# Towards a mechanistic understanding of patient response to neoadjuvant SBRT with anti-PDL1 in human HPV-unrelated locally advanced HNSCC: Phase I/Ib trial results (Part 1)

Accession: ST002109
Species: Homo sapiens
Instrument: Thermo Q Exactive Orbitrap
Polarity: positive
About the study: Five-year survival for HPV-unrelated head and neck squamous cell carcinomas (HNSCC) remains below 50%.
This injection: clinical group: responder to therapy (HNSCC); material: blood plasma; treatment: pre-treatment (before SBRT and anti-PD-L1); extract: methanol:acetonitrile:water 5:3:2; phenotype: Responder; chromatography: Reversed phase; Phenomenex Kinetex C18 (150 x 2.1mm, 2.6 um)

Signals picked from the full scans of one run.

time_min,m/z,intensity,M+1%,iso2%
1.45,182.985,2.8e5,-,-
1.45,110.020,2.4e5,-,-
1.45,141.959,1.4e5,-,-
1.45,225.060,1.4e5,-,-
1.45,159.969,1.3e5,-,-
1.45,221.051,1.3e5,-,-
1.45,332.119,1.3e5,-,-
1.45,141.055,5.0e4,-,-
1.45,213.148,4.4e4,-,-
1.45,153.055,4.3e4,-,-
1.45,658.224,3.6e4,-,-
1.45,225.185,3.6e4,-,-
1.45,103.087,3.5e4,-,-
1.45,324.001,3.5e4,-,-
1.45,190.107,3.4e4,-,-
1.45,171.065,3.4e4,-,-
1.45,297.242,3.4e4,-,-
1.45,80.025,3.1e4,-,-
1.45,152.036,2.9e4,-,-
1.45,224.128,2.7e4,-,-
1.46,154.990,2.6e5,-,-
1.46,113.964,2.4e5,-,-
1.46,263.087,2.1e5,21,-
1.46,127.075,8.1e4,-,-
1.46,185.983,6.4e4,-,-
1.46,91.028,4.5e4,-,-
1.46,98.014,3.2e4,-,-
1.46,94.066,3.2e4,-,-
1.46,140.082,3.6e4,-,-
1.46,127.058,3.5e4,-,-
1.47,182.093,3.8e4,-,-
1.49,70.013,6.9e4,-,-
1.49,368.994,3.7e4,-,-
1.49,241.179,3.1e4,-,-
1.49,103.039,1.5e5,-,-
1.49,261.039,5.6e4,-,-
1.49,206.100,3.6e4,-,-
1.49,253.216,3.4e4,-,-
1.49,118.065,3.4e4,-,-
1.49,110.072,3.2e4,-,-
1.50,167.055,2.3e5,-,-
1.50,216.048,5.7e4,-,-
1.50,382.989,4.8e4,-,-
1.50,196.097,4.0e4,-,-
1.50,256.060,3.7e4,-,-
1.50,187.000,3.2e4,-,-
1.50,109.076,3.1e4,-,-
1.50,167.082,3.1e4,-,-
1.50,269.247,3.0e4,-,-
1.50,193.122,2.9e4,-,-
1.51,367.991,2.8e5,-,-
1.51,99.045,2.5e5,-,-
1.51,111.056,1.6e5,-,-
1.51,156.042,9.1e4,-,-
1.51,276.004,8.6e4,-,-
1.51,271.227,8.1e4,-,-
1.51,181.988,6.3e4,-,-
1.51,188.128,3.8e4,-,-
1.51,162.112,3.7e4,-,-
1.51,87.056,3.6e4,-,-
1.51,172.206,3.3e4,-,-
1.51,762.178,3.0e4,-,-
1.51,157.086,6.6e4,-,-
1.51,150.091,3.8e4,-,-
1.51,128.082,3.2e4,-,-
1.52,147.056,2.2e5,-,-
1.52,510.185,3.1e4,-,-
1.52,111.541,2.8e4,-,-
1.53,71.050,3.7e4,-,-
1.53,357.066,3.5e4,-,-
1.53,102.013,2.9e4,-,-
1.53,133.050,3.8e4,-,-
1.55,263.149,2.8e4,-,-
1.55,305.030,8.1e4,-,-
1.55,241.216,6.8e4,-,-
1.55,113.096,3.3e4,-,-
1.55,124.059,3.2e4,-,-
1.56,75.045,3.5e4,-,-
1.56,147.113,3.1e4,-,-
1.57,244.014,2.8e5,-,-
1.57,464.083,2.0e5,-,-
1.57,323.980,1.8e5,-,-
1.57,698.168,6.6e4,-,-
1.57,544.071,5.9e4,-,-
1.57,200.024,4.2e4,-,-
1.57,156.077,3.3e4,-,-
1.57,374.098,3.3e4,-,-
1.58,129.055,2.5e5,-,-
1.58,348.014,1.3e5,-,-
1.58,383.982,1.2e5,-,-
1.58,140.071,1.0e5,-,-
1.58,306.014,1.0e5,-,-
1.58,297.020,7.7e4,-,-
1.58,309.986,7.6e4,-,-
1.58,285.040,7.3e4,-,-
1.58,130.077,7.3e4,-,-
1.58,286.008,7.2e4,-,-
1.58,227.064,6.4e4,-,-
1.58,325.977,6.1e4,-,-
1.58,133.097,5.0e4,-,-
1.58,194.081,4.9e4,-,-
1.58,708.037,4.9e4,-,-
1.58,97.040,4.6e4,-,-
1.58,383.965,4.1e4,-,-
1.58,112.067,4.0e4,-,-
1.58,101.035,4.0e4,-,-
1.58,146.060,4.0e4,-,-
1.58,73.066,3.5e4,-,-
1.58,197.117,3.4e4,-,-
1.58,98.513,2.0e5,-,-
1.58,215.043,5.5e4,-,-
1.58,212.092,3.6e4,-,-
1.58,138.066,3.2e4,-,-
1.59,684.203,3.9e4,-,-
1.59,94.546,3.6e4,-,-
1.59,159.065,3.2e4,-,-
1.59,81.034,2.9e4,-,-
1.59,141.065,4.0e4,-,-
1.60,89.507,5.0e4,-,-
1.61,756.173,7.8e4,-,-
1.61,185.154,4.7e4,-,-
1.61,198.992,4.4e4,-,-
1.61,183.065,4.4e4,-,-
1.61,168.055,4.1e4,-,-
1.61,227.164,4.1e4,-,-
1.61,269.247,3.4e4,-,-
1.61,393.002,3.4e4,-,-
1.61,120.066,2.7e4,-,-
1.62,302.019,2.8e5,-,-
1.62,179.091,2.2e5,-,-
1.62,191.103,2.1e5,-,-
1.62,178.084,1.8e5,-,-
1.62,363.035,1.5e5,-,-
1.62,355.025,1.4e5,-,-
1.62,354.040,1.3e5,-,-
1.62,523.093,1.0e5,-,-
1.62,660.082,9.3e4,-,-
1.62,139.112,6.0e4,-,-
1.62,513.094,6.0e4,-,-
1.62,109.522,5.8e4,-,-
1.62,184.097,5.7e4,-,-
1.62,691.011,5.1e4,-,-
1.62,112.087,4.3e4,-,-
1.62,215.016,4.3e4,-,-
1.62,196.097,4.3e4,-,-
1.62,209.154,4.3e4,-,-
1.62,150.027,3.5e4,-,-
1.62,202.107,3.2e4,-,-
1.62,91.028,3.2e4,-,-
1.62,99.513,3.2e4,-,-
1.62,112.967,3.0e4,-,-
1.62,94.066,3.3e4,-,-
1.63,165.091,4.0e4,-,-
1.63,135.117,3.2e4,-,-
1.64,814.179,1.5e5,-,-
1.64,127.075,8.4e4,-,-
1.64,268.978,6.8e4,-,-
1.64,350.015,6.0e4,-,-
1.64,141.066,6.0e4,-,-
1.64,333.051,5.7e4,-,-
1.64,183.138,5.5e4,-,-
1.64,658.223,4.3e4,-,-
1.64,335.019,4.3e4,-,-
1.64,210.061,4.3e4,-,-
1.64,357.066,4.2e4,-,-
1.64,121.101,4.0e4,-,-
1.64,388.046,3.5e4,-,-
1.64,290.310,1.0e5,-,-
1.64,295.926,1.0e5,-,-
1.64,249.108,6.9e4,-,-
1.64,195.102,4.8e4,-,-
1.64,203.102,3.7e4,-,-
1.65,201.076,5.5e4,-,-
1.65,138.066,3.1e4,-,-
1.65,164.070,5.1e4,-,-
1.66,667.174,3.6e4,-,-
1.67,194.118,2.3e5,-,-
1.67,233.077,1.3e5,-,-
1.67,109.102,1.2e5,-,-
1.67,108.045,8.5e4,-,-
1.67,200.201,3.6e4,-,-
1.67,107.086,2.8e4,-,-
1.67,129.091,2.7e4,-,-
1.67,210.112,4.7e4,-,-
1.67,145.041,4.0e4,-,-
1.68,129.102,6.5e4,-,-
1.68,196.154,5.3e4,-,-
1.68,196.097,4.4e4,-,-
1.68,186.112,4.2e4,-,-
1.68,101.035,3.7e4,-,-
1.68,115.070,3.4e4,-,-
1.69,337.062,1.6e5,-,-
1.69,372.022,1.3e5,-,-
1.69,224.128,4.9e4,-,-
1.69,133.105,4.3e4,-,-
1.69,762.178,3.5e4,-,-
1.69,317.084,2.4e5,-,-
1.69,290.304,2.0e5,-,-
1.69,623.135,1.6e5,-,-
1.69,236.090,1.6e5,-,-
1.69,138.091,6.2e4,-,-
1.69,73.533,5.8e4,-,-
1.69,208.133,5.1e4,-,-
1.69,183.102,4.9e4,-,-
1.69,269.247,4.7e4,-,-
1.69,107.071,4.5e4,-,-
1.69,253.216,3.6e4,-,-
1.70,149.045,1.7e5,-,-
1.70,283.263,1.2e5,-,-
1.70,124.051,9.0e4,-,-
1.70,146.045,8.8e4,-,-
1.70,299.079,8.7e4,-,-
1.70,232.155,7.7e4,-,-
1.70,582.207,2.5e5,53,40
1.70,304.175,2.4e5,-,-
1.70,166.086,2.3e5,-,-
1.70,292.960,2.0e5,-,-
1.70,480.157,1.9e5,-,-
1.70,656.225,1.3e5,56,-
1.70,240.180,1.1e5,-,-
1.70,351.012,1.1e5,-,-
1.70,703.213,1.1e5,-,-
1.70,370.023,1.0e5,-,-
1.70,293.238,1.0e5,-,-
1.70,872.184,9.6e4,-,-
1.70,130.069,8.6e4,-,-
1.70,145.097,8.4e4,-,-
1.70,171.102,7.5e4,-,-
1.70,207.033,6.1e4,-,-
1.70,674.075,5.8e4,-,-
1.70,141.066,5.8e4,-,-
1.70,815.181,5.1e4,-,-
1.70,242.982,3.9e4,-,-
1.71,930.190,2.6e5,-,-
1.71,147.076,2.3e5,-,-
1.71,629.105,2.2e5,-,-
1.71,508.188,2.0e5,43,-
1.71,127.050,1.5e5,-,-
1.71,248.095,1.4e5,-,-
1.71,299.061,1.4e5,-,-
1.71,215.128,1.3e5,-,-
1.71,877.278,1.2e5,-,-
1.71,133.069,1.1e5,-,-
1.71,607.170,1.1e5,-,-
1.71,332.206,1.0e5,-,-
1.71,137.065,1.0e5,-,-
1.71,609.145,1.0e5,-,-
1.71,131.053,9.5e4,-,-
1.71,192.138,9.3e4,-,-
1.71,100.113,9.2e4,-,-
1.71,168.066,8.9e4,-,-
1.71,224.067,7.8e4,-,-
1.71,196.126,7.3e4,-,-
1.71,199.169,7.3e4,-,-
1.71,151.112,6.5e4,-,-
1.71,299.257,6.4e4,-,-
1.71,684.201,6.2e4,-,-
1.71,447.117,5.7e4,-,-
1.71,157.122,5.7e4,-,-
1.71,921.193,5.1e4,-,-
1.71,138.066,4.9e4,-,-
1.71,166.050,3.5e4,-,-
1.71,476.233,2.2e5,-,-
1.71,170.117,1.8e5,-,-
1.71,120.081,1.1e5,-,-
1.71,277.105,1.1e5,-,-
1.71,102.536,1.0e5,-,-
1.71,126.092,9.0e4,-,-
1.71,225.043,8.9e4,-,-
1.71,169.086,7.6e4,-,-
1.71,629.152,6.9e4,-,-
1.72,434.217,2.9e5,-,-
1.72,298.185,2.5e5,-,-
1.72,133.086,2.3e5,-,-
1.72,175.031,1.9e5,-,-
1.72,293.230,1.5e5,-,-
1.72,233.138,7.9e4,-,-
1.72,264.090,7.3e4,-,-
1.72,149.071,6.7e4,-,-
1.72,539.146,5.5e4,-,-
1.73,137.096,2.8e5,-,-
1.73,349.018,2.6e5,-,-
1.73,237.096,2.5e5,-,-
1.73,206.094,2.3e5,-,-
1.73,290.159,2.3e5,-,-
1.73,550.099,2.2e5,-,-
1.73,165.031,2.2e5,-,-
1.73,130.065,2.1e5,-,-
1.73,527.183,2.0e5,26,-
1.73,155.107,2.0e5,-,-
1.73,147.056,1.9e5,-,-
1.73,170.060,1.7e5,-,-
1.73,203.066,1.7e5,-,-
1.73,232.028,1.6e5,-,-
1.73,295.923,1.6e5,-,-
1.73,89.060,1.4e5,-,-
1.73,497.187,1.3e5,-,-
1.73,537.149,1.2e5,-,-
1.73,931.192,1.1e5,-,-
1.73,227.079,1.1e5,-,-
1.73,264.181,1.0e5,-,-
1.73,143.073,1.0e5,-,-
1.73,95.086,9.6e4,-,-
1.73,704.211,9.2e4,-,-
1.73,391.108,8.9e4,-,-
1.73,122.097,8.5e4,-,-
1.73,204.123,8.2e4,-,-
1.73,593.157,7.9e4,-,-
1.73,640.104,7.7e4,-,-
1.73,175.012,7.6e4,-,-
1.73,203.091,7.4e4,-,-
1.73,280.162,7.3e4,-,-
1.73,181.122,6.5e4,-,-
1.73,156.065,6.2e4,-,-
1.73,75.101,6.0e4,-,-
1.73,357.066,5.7e4,-,-
1.73,173.080,5.1e4,-,-
1.73,211.169,4.4e4,-,-
1.73,178.134,2.0e5,-,-
1.73,549.111,1.8e5,-,-
1.73,255.232,1.3e5,-,-
1.73,177.112,1.3e5,-,-
1.73,179.118,1.1e5,-,-
1.73,519.138,1.1e5,-,-
1.73,227.200,1.1e5,-,-
1.73,446.120,7.7e4,-,-
1.73,168.077,7.0e4,-,-
1.73,299.105,6.7e4,-,-
1.73,200.128,6.7e4,-,-
1.73,269.210,6.5e4,-,-
1.73,202.107,5.1e4,-,-
1.73,124.059,5.0e4,-,-
1.73,241.074,4.5e4,-,-
1.73,174.076,4.4e4,-,-
1.74,257.165,2.2e5,-,-
1.74,200.092,4.9e4,-,-
1.74,81.521,2.5e5,-,-
1.74,316.154,2.3e5,-,-
1.74,342.212,2.2e5,-,-
1.74,556.173,2.2e5,37,-
1.74,464.131,1.7e5,-,-
1.74,378.041,1.4e5,-,-
1.74,702.213,1.4e5,-,-
1.74,135.102,1.2e5,-,-
1.74,470.180,1.0e5,-,-
1.74,287.149,9.1e4,-,-
1.74,411.172,8.8e4,-,-
1.74,143.107,8.7e4,-,-
1.74,116.053,7.8e4,-,-
1.74,103.059,7.4e4,-,-
1.74,150.128,7.1e4,-,-
1.74,612.163,7.1e4,-,-
1.74,213.185,6.9e4,-,-
1.74,214.123,6.6e4,-,-
1.74,209.154,6.0e4,-,-
1.74,634.105,5.9e4,-,-
1.74,139.087,5.0e4,-,-
1.75,102.128,2.8e5,-,-
1.75,342.014,2.7e5,-,-
1.75,355.070,2.4e5,33,-
1.75,227.175,2.2e5,-,-
1.75,409.183,2.1e5,-,-
1.75,219.123,2.1e5,-,-
1.75,166.026,2.0e5,-,-
1.75,123.041,1.9e5,-,-
1.75,90.092,1.9e5,-,-
1.75,390.111,1.8e5,-,-
1.75,69.046,1.8e5,-,-
1.75,190.090,1.6e5,-,-
1.75,128.107,1.6e5,-,-
1.75,124.087,1.4e5,-,-
1.75,158.037,1.3e5,-,-
1.75,273.206,1.3e5,-,-
1.75,195.993,1.3e5,-,-
1.75,72.045,1.3e5,-,-
1.75,125.082,1.2e5,-,-
1.75,80.050,1.2e5,-,-
1.75,139.075,1.1e5,-,-
1.75,369.025,1.1e5,-,-
1.75,140.071,1.0e5,-,-
1.75,236.149,1.0e5,-,-
1.75,175.071,1.0e5,-,-
1.75,158.096,9.4e4,-,-
1.75,481.157,8.5e4,-,-
1.75,167.107,8.2e4,-,-
1.75,186.112,7.6e4,-,-
1.75,109.522,7.6e4,-,-
1.75,164.067,7.5e4,-,-
1.75,112.018,7.5e4,-,-
1.75,95.044,7.4e4,-,-
1.75,123.081,7.4e4,-,-
1.75,94.546,7.3e4,-,-
1.75,82.066,7.3e4,-,-
1.75,99.081,7.2e4,-,-
1.75,122.072,7.0e4,-,-
1.75,151.075,6.9e4,-,-
1.75,208.039,6.7e4,-,-
1.75,216.123,4.6e4,-,-
1.75,155.081,4.5e4,-,-
1.75,156.102,2.3e5,-,-
